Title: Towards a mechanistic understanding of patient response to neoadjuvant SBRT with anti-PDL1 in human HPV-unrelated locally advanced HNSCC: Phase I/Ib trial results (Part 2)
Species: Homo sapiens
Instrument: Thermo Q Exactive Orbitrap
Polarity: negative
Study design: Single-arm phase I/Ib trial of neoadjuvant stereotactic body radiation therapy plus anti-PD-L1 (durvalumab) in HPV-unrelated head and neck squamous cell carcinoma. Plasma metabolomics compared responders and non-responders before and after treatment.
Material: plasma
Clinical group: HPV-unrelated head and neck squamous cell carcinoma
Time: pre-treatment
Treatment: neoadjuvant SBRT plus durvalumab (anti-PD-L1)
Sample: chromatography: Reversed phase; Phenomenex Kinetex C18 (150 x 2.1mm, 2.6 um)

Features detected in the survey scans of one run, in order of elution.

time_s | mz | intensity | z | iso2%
221 | 191.093 | 2.0e4 | - | -
221 | 139.050 | 1.9e4 | - | -
221 | 90.016 | 1.9e4 | - | -
222 | 117.044 | 3.2e4 | - | -
222 | 187.081 | 3.1e4 | - | -
222 | 157.027 | 3.1e4 | - | -
222 | 268.095 | 2.7e4 | - | -
222 | 193.051 | 2.6e4 | - | -
222 | 174.017 | 2.5e4 | - | -
222 | 291.111 | 2.3e4 | - | -
222 | 289.095 | 2.2e4 | - | -
222 | 203.068 | 2.1e4 | - | -
222 | 613.559 | 1.0e5 | - | -
222 | 214.092 | 2.1e4 | - | -
222 | 510.364 | 2.0e4 | - | -
222 | 107.036 | 1.1e5 | - | -
222 | 77.013 | 6.2e4 | - | -
222 | 100.014 | 6.0e4 | - | -
222 | 109.022 | 5.0e4 | - | -
222 | 106.027 | 4.3e4 | - | -
222 | 122.054 | 2.6e4 | - | -
222 | 189.060 | 2.5e4 | - | -
222 | 141.029 | 2.4e4 | - | -
222 | 91.005 | 2.2e4 | - | -
222 | 228.063 | 2.2e4 | - | -
222 | 139.014 | 2.0e4 | - | -
223 | 319.240 | 6.7e4 | - | -
223 | 445.371 | 5.2e4 | - | -
223 | 402.312 | 2.3e4 | - | -
223 | 214.109 | 1.8e4 | - | -
224 | 138.066 | 8.3e4 | - | -
224 | 614.562 | 4.3e4 | - | -
224 | 329.270 | 1.4e5 | 1 | -
224 | 288.778 | 6.5e4 | - | -
224 | 341.174 | 2.1e4 | - | -
224 | 135.944 | 2.5e4 | - | -
226 | 636.261 | 7.0e4 | - | -
226 | 365.218 | 6.8e4 | - | -
226 | 305.197 | 6.3e4 | - | -
226 | 766.539 | 3.6e4 | 1 | -
